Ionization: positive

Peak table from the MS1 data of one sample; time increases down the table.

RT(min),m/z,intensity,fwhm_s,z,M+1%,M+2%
7.10,111.518,1.2e1,10,-,-,-
7.11,169.978,1.8e1,6,-,-,-
7.12,112.520,9.1e0,3,-,-,-
7.13,366.133,1.4e1,3,-,-,-
7.14,712.207,4.5e1,3,-,-,-
7.14,112.955,1.3e1,13,-,-,-
7.15,374.287,4.9e1,6,-,-,-
7.15,382.144,2.3e1,5,-,-,-
7.15,328.246,1.3e1,4,-,-,-
7.15,113.012,7.1e0,7,-,-,-
7.15,257.186,5.2e1,3,-,-,-
7.15,381.162,1.7e1,5,-,-,-
7.16,387.148,3.4e1,5,-,-,-
7.16,719.377,1.4e1,4,-,-,-
7.16,425.149,9.1e0,5,-,-,-
7.17,159.115,5.3e1,5,-,-,-
7.17,1092.477,3.5e1,5,1,57,-
7.17,301.076,3.5e1,5,-,-,-
7.17,595.271,1.5e1,4,-,-,-
7.18,585.414,3.6e1,4,1,34,-
7.18,301.069,3.4e1,5,-,-,-
7.18,594.283,3.0e1,5,-,-,-
7.18,680.422,2.2e1,4,-,-,-
7.18,1062.522,1.6e1,3,-,-,-
7.19,708.374,5.2e1,6,1,67,-
7.19,177.129,4.9e1,6,-,-,-
7.19,603.412,4.9e1,4,-,-,-
7.19,235.169,4.8e1,6,-,-,-
7.19,311.221,4.7e1,3,-,-,-
7.19,133.101,3.4e1,7,-,-,-
7.19,167.141,2.7e1,5,-,-,-
7.19,107.086,1.6e1,4,-,-,-
7.19,813.308,1.5e1,2,-,-,-
7.20,213.150,4.1e1,5,-,-,-
7.20,1091.503,3.8e1,3,-,-,-
7.20,498.140,1.7e1,3,-,-,-
7.20,267.068,4.5e1,7,-,-,-
7.22,184.978,1.3e1,5,-,-,-
7.22,176.968,7.1e0,4,-,-,-
7.23,141.957,3.3e1,8,-,-,-
7.25,115.962,2.0e1,7,-,-,-
7.25,117.940,1.4e1,3,-,-,-
7.26,111.987,2.7e1,4,-,-,-
7.26,139.022,1.1e1,3,-,-,-
7.26,111.525,1.0e1,3,-,-,-
7.27,113.019,9.2e0,3,-,-,-
7.28,659.129,2.5e1,5,-,-,-
7.28,171.990,1.8e1,4,-,-,-
7.30,141.961,4.6e1,11,-,-,-
7.30,102.012,1.2e1,10,-,-,-
7.31,143.961,1.5e1,4,-,-,-
7.31,529.164,1.3e1,6,-,-,-
7.32,258.883,1.2e1,3,-,-,-
7.32,153.988,1.0e1,5,-,-,-
7.32,126.957,8.1e0,3,-,-,-
7.32,117.962,7.1e0,5,-,-,-
7.33,145.931,1.6e1,6,-,-,-
7.34,139.988,1.6e1,6,-,-,-
7.36,158.003,2.8e1,12,-,-,-
7.36,117.936,1.0e1,5,-,-,-
7.37,100.508,1.9e1,6,-,-,-
7.40,169.978,2.3e1,5,-,-,-
7.40,137.986,9.1e0,6,-,-,-
7.41,112.016,4.0e1,46,-,-,-
7.41,111.984,2.9e1,12,-,-,-
7.41,241.890,1.5e1,9,-,-,-
7.42,159.961,1.7e1,5,-,-,-
7.42,140.962,7.1e0,4,-,-,-
7.42,114.970,1.4e1,8,-,-,-
7.42,143.962,1.2e1,5,-,-,-
7.42,303.885,8.1e0,5,-,-,-
7.43,176.976,1.1e1,4,-,-,-
7.43,131.965,7.1e0,7,-,-,-
7.44,158.007,3.1e1,7,-,-,-
7.46,147.968,7.8e0,4,-,-,-
7.48,171.994,1.5e1,4,-,-,-
7.48,145.929,1.5e1,10,-,-,-
7.48,112.954,1.0e1,4,-,-,-
7.49,112.518,1.4e1,5,-,-,-
7.49,126.954,1.1e1,5,-,-,-
7.50,111.987,2.0e1,5,-,-,-
7.50,143.964,1.4e1,4,-,-,-
7.51,323.086,2.0e1,5,-,-,-
7.51,130.009,1.8e1,9,-,-,-
7.52,143.964,1.4e1,4,-,-,-
7.54,141.960,4.7e1,18,-,-,-
7.54,211.137,1.1e1,6,-,-,-
7.55,165.130,4.8e1,5,-,-,-
7.55,159.114,4.5e1,3,-,-,-
7.55,147.114,3.1e1,5,-,-,-
7.55,331.071,9.8e0,4,-,-,-
7.59,115.965,1.8e1,9,-,-,-
7.59,150.133,1.1e1,7,-,-,-
7.59,267.065,4.7e1,8,-,-,-
7.59,386.166,2.4e1,5,-,-,-
7.59,697.382,1.1e1,6,-,-,-
7.60,171.103,2.4e1,6,-,-,-
7.60,139.988,1.5e1,5,-,-,-
7.60,772.322,8.1e0,4,-,-,-
7.61,151.114,3.2e1,6,-,-,-
7.61,369.203,3.0e1,5,-,-,-
7.61,167.144,2.7e1,7,-,-,-
7.61,117.068,7.9e0,6,-,-,-
7.61,176.074,7.6e0,3,-,-,-
7.62,712.398,3.8e1,5,-,-,-
7.62,720.408,3.3e1,6,-,-,-
7.62,259.207,2.5e1,5,-,-,-
7.62,696.383,1.7e1,6,-,-,-
7.62,125.098,1.5e1,4,-,-,-
7.62,425.177,9.1e0,4,-,-,-
7.62,722.399,8.1e0,6,-,-,-
7.63,362.289,4.7e1,5,1,28,-
7.63,196.144,4.1e1,5,-,-,-
7.63,348.271,3.9e1,8,-,-,-
7.63,389.157,3.7e1,8,-,-,-
7.63,426.172,2.4e1,5,1,22,-
7.63,768.318,1.4e1,3,-,-,-
7.64,159.117,5.2e1,5,-,-,-
7.64,135.115,3.8e1,6,-,-,-
7.64,1101.559,1.4e1,3,-,-,-
7.64,171.992,1.1e1,5,-,-,-
7.64,597.300,1.0e1,7,-,-,-
7.65,600.304,2.6e1,3,-,-,-
7.67,119.088,2.1e1,4,-,-,-
7.67,115.970,1.3e1,5,-,-,-
7.68,186.956,4.0e1,6,-,-,-
7.69,158.007,1.8e1,6,-,-,-
7.69,123.088,1.0e1,3,-,-,-
7.70,310.099,2.4e1,5,-,-,-
7.70,237.144,1.8e1,3,-,-,-
7.70,105.074,1.5e1,7,-,-,-
7.70,454.287,1.0e1,5,-,-,-
7.71,273.077,2.6e1,4,-,-,-
7.71,452.219,1.8e1,5,-,-,-
7.71,100.509,1.6e1,16,-,-,-
7.72,133.098,2.9e1,3,-,-,-
7.72,111.982,2.5e1,9,-,-,-
7.72,487.235,2.5e1,3,-,-,-
7.72,481.245,8.1e0,4,-,-,-
7.73,137.133,3.3e1,6,-,-,-
7.73,227.123,1.6e1,3,-,-,-
7.73,958.229,7.1e0,3,-,-,-
7.74,119.085,3.1e1,6,-,-,-
7.74,123.079,1.2e1,5,-,-,-
7.75,180.149,5.3e1,5,-,-,-
7.75,268.085,3.2e1,3,-,-,-
7.78,141.963,4.1e1,6,-,-,-
7.81,169.975,1.9e1,3,-,-,-
7.81,171.993,1.4e1,5,-,-,-
7.81,159.960,1.3e1,4,-,-,-
7.82,117.934,1.0e1,9,-,-,-
7.83,115.966,2.4e1,14,-,-,-
7.83,117.962,1.1e1,7,-,-,-
7.83,102.011,1.1e1,4,-,-,-
7.83,140.958,9.1e0,4,-,-,-
7.85,199.991,8.1e0,5,-,-,-
7.87,602.332,1.5e1,3,-,-,-
7.87,102.015,9.1e0,5,-,-,-
7.88,141.958,4.6e1,6,-,-,-
7.88,145.932,1.2e1,4,-,-,-
7.88,682.255,1.0e1,4,-,-,-
7.89,171.992,1.2e1,3,-,-,-
7.92,141.962,4.7e1,5,-,-,-
7.92,111.986,3.0e1,6,-,-,-
7.92,112.963,1.9e1,12,-,-,-
7.93,169.976,2.2e1,4,-,-,-
7.93,165.986,8.1e0,5,-,-,-
7.94,680.236,1.5e1,4,-,-,-
7.96,301.251,4.2e1,6,-,-,-
7.96,158.002,3.6e1,21,-,-,-
7.96,112.961,2.1e1,4,-,-,-
7.96,568.311,1.9e1,5,-,-,-
7.96,154.990,1.8e1,2,-,-,-
7.96,682.268,1.5e1,4,-,-,-
7.97,257.224,2.7e1,6,-,-,-
7.97,111.519,1.8e1,3,-,-,-
7.97,159.969,1.6e1,3,-,-,-
7.97,679.258,1.8e1,4,-,-,-
7.98,636.225,1.7e1,6,-,-,-
7.98,640.260,8.1e0,4,-,-,-
8.00,301.254,3.5e1,6,-,-,-
8.00,100.510,2.0e1,8,-,-,-
8.01,171.993,1.6e1,10,-,-,-
8.02,156.965,1.7e1,5,-,-,-
8.02,241.891,1.6e1,5,-,-,-
8.02,159.964,1.6e1,10,-,-,-
8.02,302.260,1.5e1,4,-,-,-
8.02,529.282,1.1e1,3,-,-,-
8.03,241.884,1.8e1,4,-,-,-
8.03,275.883,8.1e0,5,-,-,-
8.05,111.519,1.2e1,11,-,-,-
8.06,158.006,2.7e1,4,-,-,-
8.06,117.932,8.1e0,4,-,-,-
8.06,149.955,8.1e0,9,-,-,-
8.07,130.006,1.9e1,5,-,-,-
8.07,117.957,1.1e1,5,-,-,-
8.07,142.960,7.1e0,4,-,-,-
8.09,141.958,3.8e1,5,-,-,-
8.09,113.016,8.1e0,6,-,-,-
8.10,236.939,9.1e0,7,-,-,-
